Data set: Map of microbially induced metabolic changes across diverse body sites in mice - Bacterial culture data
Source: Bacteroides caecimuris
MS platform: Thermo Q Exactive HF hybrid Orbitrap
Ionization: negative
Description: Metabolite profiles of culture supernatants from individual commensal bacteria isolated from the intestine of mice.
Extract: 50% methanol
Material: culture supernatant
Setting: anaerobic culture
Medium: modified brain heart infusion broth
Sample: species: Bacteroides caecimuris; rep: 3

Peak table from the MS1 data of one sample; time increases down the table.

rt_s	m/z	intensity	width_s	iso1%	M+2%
355	356.145	8.0e4	4	-	-
355	232.938	3.8e4	19	-	-
355	185.949	2.5e4	27	-	-
355	127.001	2.1e4	13	-	-
355	145.941	2.0e4	33	-	-
355	178.919	1.3e4	23	-	-
355	124.001	1.3e4	16	-	-
356	136.909	3.4e4	22	-	-
356	144.959	2.0e4	26	-	-
356	256.935	1.5e4	22	-	-
357	192.928	1.3e5	16	-	-
357	612.286	8.1e4	4	25	-
357	117.019	7.4e4	22	-	-
357	199.021	2.0e4	23	-	-
357	189.931	3.2e4	35	-	-
357	215.066	2.3e4	6	-	-
357	342.129	2.2e4	5	-	-
357	337.150	2.1e4	5	-	-
357	439.218	2.1e4	5	-	-
357	439.290	1.5e4	11	-	-
357	269.130	1.4e4	3	-	-
358	295.140	9.0e4	5	14	-
358	116.928	7.2e4	18	-	-
358	334.150	5.6e4	5	12	-
358	471.259	4.2e4	5	23	-
358	129.016	2.3e4	17	-	-
358	285.111	1.6e4	5	-	-
358	482.260	1.3e4	4	-	-
359	430.027	3.2e4	28	-	-
359	339.166	2.8e4	5	-	-
359	240.910	2.0e4	25	-	-
359	243.097	1.4e4	6	-	-
360	180.899	7.7e4	22	-	-
360	129.019	6.5e4	5	-	-
360	235.925	5.6e4	48	-	-
360	289.068	5.2e4	11	11	-
360	228.061	5.2e4	5	-	-
360	173.008	5.0e4	4	-	-
360	341.107	4.2e4	10	14	-
360	225.060	4.1e4	9	-	-
360	336.857	3.9e4	20	-	-
360	516.181	3.6e4	5	20	-
360	463.179	2.2e4	4	-	-
360	85.029	2.0e4	5	-	-
360	362.134	1.8e4	4	-	-
360	186.113	1.7e4	10	-	-
360	242.077	1.5e4	6	-	-
360	194.990	1.3e4	5	-	-
360	314.134	1.2e5	5	14	-
360	353.016	1.8e4	13	-	-
361	327.129	6.7e4	5	11	-
361	229.118	4.0e4	6	8	-
361	231.043	3.0e4	5	-	-
362	104.035	1.5e4	7	-	-
362	465.158	1.5e4	6	-	-
362	100.953	1.3e4	28	-	-
363	277.154	7.9e4	8	14	-
363	425.275	7.0e4	5	21	-
363	182.896	2.2e4	24	-	-
363	253.082	2.1e4	16	-	-
363	291.065	1.8e4	11	-	-
363	360.122	1.5e4	5	-	-
364	343.123	7.8e4	11	14	-
364	355.161	4.9e4	4	19	-
364	314.207	4.7e4	4	15	-
364	454.194	1.7e4	4	-	-
364	360.195	1.6e4	4	-	-
365	491.153	5.7e4	4	21	8
365	163.060	3.6e4	107	-	-
365	553.121	3.2e4	4	24	-
365	543.166	2.6e4	4	23	-
365	559.140	1.6e4	5	30	-
365	259.129	1.3e4	11	-	-
366	327.063	3.8e4	4	-	-
366	481.238	2.7e4	4	-	-
366	98.906	1.3e4	18	-	-
366	311.100	4.9e4	4	10	-
366	396.212	2.7e4	4	-	-
366	378.126	2.3e4	6	-	-
366	201.037	1.8e4	19	-	-
366	111.020	1.7e4	114	-	-
366	379.087	1.4e4	5	-	-
366	228.136	1.3e4	4	-	-
367	369.176	4.6e4	4	-	-
367	306.093	2.4e4	18	-	-
367	147.938	2.0e4	27	-	-
368	388.117	9.6e4	4	17	-
368	144.943	6.9e4	26	-	-
368	367.084	3.6e4	13	16	-
368	274.888	2.5e4	13	-	-
368	383.058	2.2e4	10	-	-
368	362.134	1.8e4	4	-	-
369	188.932	9.9e4	29	-	-
369	293.149	3.7e4	4	17	-
369	191.928	3.4e4	28	-	-
369	414.064	3.2e4	14	-	-
369	503.285	2.6e4	7	26	-
369	172.985	1.8e4	15	-	-
369	118.930	1.8e4	9	-	-
369	302.149	1.3e4	4	-	-
369	410.098	1.3e4	4	-	-
369	229.045	4.1e4	5	-	-
369	242.077	2.2e4	7	-	-
369	426.836	1.3e4	15	-	-
370	150.055	3.9e4	14	-	-
371	358.179	5.4e4	21	20	-
371	247.111	2.7e4	4	-	-
371	391.172	1.8e4	3	-	-
371	408.210	1.6e4	20	-	-
371	306.156	1.1e5	4	14	-
371	84.990	8.9e4	16	-	-
371	283.126	8.6e4	4	11	-
371	459.153	4.9e4	4	19	-
371	394.194	4.4e4	11	-	-
371	112.963	3.9e4	4	-	-
371	352.161	2.0e4	4	-	-
371	351.113	1.9e4	4	-	-
371	481.135	1.3e4	4	-	-
372	366.044	4.1e4	6	-	-
372	123.911	2.2e4	10	-	-
373	261.126	9.2e4	5	10	-
373	253.043	6.1e4	5	-	-
373	363.113	3.9e4	5	-	-
373	328.088	3.2e4	5	-	-
373	434.031	2.6e4	6	-	-
373	396.137	2.6e4	4	-	-
373	273.071	2.2e4	7	-	-
373	502.018	1.7e4	5	-	-
373	554.031	1.5e4	7	-	-
373	321.030	1.5e4	6	-	-
373	342.129	1.4e4	6	-	-
373	431.100	1.3e4	5	-	-
373	418.057	7.5e4	5	17	-
373	329.114	1.9e4	5	-	-
374	283.119	3.8e4	5	-	-
374	486.044	3.3e4	5	16	-
374	129.975	3.0e4	32	-	-
374	267.091	2.2e4	5	-	-
375	112.963	8.8e4	3	-	-
375	151.996	3.3e4	33	-	-
375	292.102	1.8e4	6	-	-
375	462.181	1.6e4	15	-	-
375	290.970	1.4e4	14	-	-
376	113.007	1.3e5	7	-	-
376	84.990	9.1e4	12	-	-
376	123.911	3.3e4	7	-	-
376	249.804	1.9e4	25	-	-
376	243.061	1.4e4	5	-	-
376	112.963	6.8e4	4	-	-
376	112.995	1.9e4	3	-	-
377	112.963	8.6e4	3	-	-
377	295.111	5.5e4	4	15	-
377	224.998	3.7e4	28	-	-
377	328.902	2.6e4	29	-	-
377	363.098	2.3e4	4	-	-
377	543.166	1.3e4	7	-	-
377	378.126	8.4e4	4	17	-
377	446.113	7.1e4	4	-	-
377	424.132	4.9e4	4	21	-
377	263.139	2.9e4	4	-	-
377	514.100	2.3e4	4	-	-
377	112.975	2.1e4	3	-	-
377	425.202	1.5e4	5	-	-
377	462.087	1.5e4	5	-	-
377	146.908	1.4e4	10	-	-
377	331.126	1.3e4	4	-	-
378	121.912	8.7e4	11	-	-
378	165.902	1.3e4	10	-	-
379	314.134	3.3e4	4	-	-
379	182.873	3.2e4	26	-	-
379	112.993	2.6e4	5	-	-
379	423.944	1.3e4	6	-	-
379	112.975	2.4e4	4	-	-
379	112.995	2.3e4	3	-	-
379	152.977	1.6e4	28	-	-
379	426.166	1.6e4	14	-	-
380	112.993	3.4e4	7	-	-
380	112.977	3.2e4	4	-	-
380	179.883	1.8e4	25	-	-
381	235.119	3.5e4	4	-	-
381	112.995	3.0e4	6	-	-
381	300.118	1.4e4	4	-	-
381	734.824	1.3e4	11	-	-
382	279.108	9.2e4	5	19	-
382	292.985	5.5e4	25	-	-
382	538.879	3.5e4	20	-	-
382	392.893	3.0e4	21	-	-
382	287.970	2.6e4	26	-	-
382	327.905	1.7e4	26	-	-
382	724.869	1.0e5	9	16	-
382	530.863	9.2e4	22	10	-
382	598.850	6.1e4	17	11	-
382	469.898	5.7e4	21	-	-
382	470.892	5.1e4	20	6	-
382	360.972	4.4e4	23	-	-
382	192.928	3.9e4	4	-	-
382	422.936	3.4e4	6	-	-
382	355.957	3.2e4	23	-	-
382	666.837	2.9e4	14	-	-
382	732.856	2.2e4	9	-	-
382	538.886	2.0e4	14	-	-
382	706.849	2.0e4	8	-	-
382	234.100	2.0e4	6	-	-
382	557.256	1.7e4	6	-	-
382	437.163	1.6e4	6	-	-
382	606.873	1.6e4	12	-	-
382	564.933	1.5e4	9	-	-
382	491.931	1.5e4	17	-	-
382	621.846	1.5e4	16	-	-
383	462.876	1.3e5	23	-	-
383	102.948	8.7e4	2	-	-
383	664.869	2.5e4	6	-	-
383	423.944	1.8e4	13	-	-
383	424.935	1.6e4	6	-	-
384	698.862	2.1e4	9	-	-
384	690.876	1.7e4	5	-	-
384	740.843	9.8e4	11	-	-
384	688.830	8.7e4	19	-	-
384	489.269	4.0e4	6	-	-
384	605.872	3.8e4	14	-	-
384	428.959	2.8e4	16	-	-
384	331.001	2.1e4	10	-	-
384	496.946	1.8e4	17	-	-
385	112.977	3.3e4	3	-	-
385	181.017	2.0e4	18	-	-
385	622.841	1.9e4	16	-	-
385	179.879	1.4e4	3	-	-
386	537.885	4.8e4	19	-	-
386	112.975	3.5e4	3	35	-
386	112.995	3.1e4	2	-	-
386	396.889	2.9e4	25	-	-
386	123.911	2.6e4	2	-	-
386	249.033	1.5e4	6	-	-
386	330.897	1.4e4	13	-	-
386	620.843	1.2e5	20	-	-
386	250.963	9.2e4	22	-	-
386	478.850	5.3e4	25	-	-
386	546.837	4.0e4	24	-	-
386	192.928	4.0e4	4	-	-
386	369.176	3.8e4	6	-	-
386	112.993	3.6e4	9	-	-
386	489.215	3.2e4	9	-	-
386	554.853	2.4e4	20	-	-
386	682.811	2.3e4	20	-	-
386	470.898	1.9e4	16	-	-
386	551.281	1.5e4	8	37	-
386	229.118	1.5e4	6	-	-
386	542.244	1.3e4	5	-	-
386	689.833	1.3e4	13	-	-
387	180.875	6.4e4	33	-	-
387	488.059	2.8e4	25	-	-
387	606.867	2.6e4	14	-	-
387	556.046	1.7e4	23	-	-
387	463.879	1.5e4	9	-	-
387	146.908	1.4e4	8	-	-
387	417.884	1.4e4	13	-	-
387	464.876	1.4e4	14	-	-
387	112.995	3.1e4	4	-	-
388	614.824	3.3e4	23	-	-
389	402.911	1.8e4	21	-	-
389	410.863	1.1e5	29	-	-
389	334.918	7.2e4	23	-	-
389	104.953	7.0e4	23	-	-
389	266.931	6.1e4	23	-	-
389	94.980	4.5e4	3	-	-
389	358.175	4.1e4	4	23	-
389	192.928	4.1e4	6	-	-
389	306.156	2.5e4	3	-	-
389	367.905	2.1e4	25	-	-
389	352.161	1.7e4	4	-	-
389	427.181	1.4e4	5	-	-
389	342.129	1.4e4	4	-	-
390	112.977	3.3e4	6	-	-
390	486.866	3.2e4	20	-	-
390	112.995	3.0e4	9	-	-
390	636.816	2.9e4	20	-	-
390	129.962	2.9e4	32	-	-
390	162.967	1.6e4	4	-	-
390	284.098	1.6e4	13	-	-
390	602.052	1.6e4	23	-	-
390	553.859	1.6e4	17	-	-
391	259.918	1.6e4	17	-	-
391	365.056	5.9e4	5	-	-
391	433.043	3.9e4	4	-	-
391	501.030	2.2e4	4	-	-
391	704.804	2.2e4	18	-	-
391	319.051	1.9e4	4	-	-
391	185.056	1.8e4	5	-	-
392	121.913	8.2e4	13	-	-
392	279.133	4.5e4	3	14	-
392	123.911	3.6e4	5	-	-
392	568.829	3.3e4	17	-	-
392	300.191	3.0e4	9	-	-
392	350.892	2.7e4	20	-	-
392	194.891	1.5e4	29	-	-
392	584.991	1.3e4	3	-	-
392	98.906	1.3e4	10	-	-
393	327.133	1.4e4	4	-	-
393	432.855	2.5e4	13	-	-
393	534.064	2.4e4	25	-	-
393	198.944	2.2e4	16	-	-
394	113.007	9.7e4	3	-	-
394	179.055	4.3e4	6	-	-
394	500.842	2.9e4	14	-	-
394	355.160	2.4e4	5	-	-
394	385.097	2.0e4	6	-	-
394	180.927	1.4e4	10	-	-
394	424.186	1.8e4	5	-	-
394	364.868	1.5e4	16	-	-
394	550.038	1.4e4	10	-	-
394	190.841	1.3e4	13	-	-
395	102.948	1.1e5	11	-	-
395	130.957	1.0e5	32	-	-
395	280.907	9.9e4	14	6	18
395	299.917	2.7e4	34	-	-
395	418.879	2.7e4	20	-	-
395	256.919	1.9e4	35	-	-
395	266.937	1.7e4	12	-	-
395	248.887	1.4e4	8	-	-
396	281.110	1.0e5	4	11	-
396	466.077	6.1e4	25	18	10
396	192.928	4.0e4	6	-	-
396	349.097	3.9e4	4	-	-
396	112.993	3.5e4	8	-	-
396	268.176	3.1e4	5	-	-
396	112.977	2.8e4	13	-	-
396	256.093	2.7e4	5	-	-
396	352.085	2.4e4	29	-	-
396	324.906	2.3e4	25	-	-
396	482.051	2.2e4	17	-	-
396	417.085	1.9e4	4	-	-
396	249.032	1.7e4	3	-	-
396	426.836	1.4e4	13	-	-
396	376.946	1.4e4	24	-	-
396	420.072	3.3e4	25	-	-
397	342.875	5.7e4	34	-	-
397	620.306	3.5e4	9	34	-
397	688.293	1.3e4	4	-	-
398	159.869	8.8e4	13	-	-
398	442.892	9.1e4	2	-	-
398	458.866	8.0e4	2	-	-
398	376.902	5.8e4	2	-	-
398	324.888	5.8e4	2	-	-
398	316.873	5.4e4	2	-	-
398	256.901	5.0e4	2	-	-
398	226.801	4.9e4	9	-	-
398	384.860	4.5e4	2	-	-
398	526.853	4.4e4	2	-	-
398	248.886	4.4e4	3	-	-
398	338.865	3.9e4	2	-	-
398	392.876	3.8e4	2	-	-
398	226.799	2.1e4	8	-	-
398	400.834	1.3e4	3	-	-
399	136.909	8.3e4	17	-	-
399	302.834	7.8e4	3	-	-
399	120.927	7.4e4	17	-	-
399	182.896	6.2e4	12	-	-
399	246.872	4.1e4	2	-	-
399	102.976	2.7e4	4	-	-
399	412.805	1.9e4	2	-	-
399	420.748	1.7e4	2	-	-
399	418.750	1.6e4	3	-	-
399	320.805	1.5e4	3	-	-
399	179.840	9.8e4	4	-	-
399	92.944	9.6e4	4	-	-
399	181.837	8.8e4	4	-	-
399	292.805	6.2e4	14	-	-
399	234.847	5.1e4	14	-	-
399	221.841	5.1e4	3	-	-
399	258.817	4.0e4	3	-	-
399	256.820	3.7e4	3	-	-
399	261.812	3.6e4	2	-	-
399	247.111	3.3e4	4	-	-
399	183.834	3.0e4	4	-	-
399	92.920	2.4e4	3	-	-
399	265.849	2.2e4	3	-	-
399	218.799	1.6e4	9	-	-
399	136.894	1.4e4	5	-	-
399	199.856	1.3e4	5	-	-
400	402.687	1.2e5	8	-	-
400	92.911	1.1e5	10	-	-
400	460.646	9.9e4	8	-	-
400	378.033	8.6e4	13	-	-
400	388.710	7.1e4	10	-	-
400	404.684	6.9e4	9	-	-
400	516.607	6.7e4	7	-	-
400	446.669	6.2e4	8	-	-
400	160.804	6.1e4	2	-	-
400	418.661	6.0e4	7	-	-
400	398.693	5.1e4	9	-	-
400	476.619	4.6e4	8	-	-
400	156.877	4.2e4	10	-	-
400	478.616	3.5e4	7	-	-
400	242.789	3.5e4	7	-	-
400	355.161	3.3e4	4	-	-
400	532.581	2.9e4	8	-	-
400	448.666	2.5e4	9	-	-
400	240.792	2.4e4	7	-	-
400	650.495	1.9e4	7	-	-
400	286.139	1.8e4	12	-	-
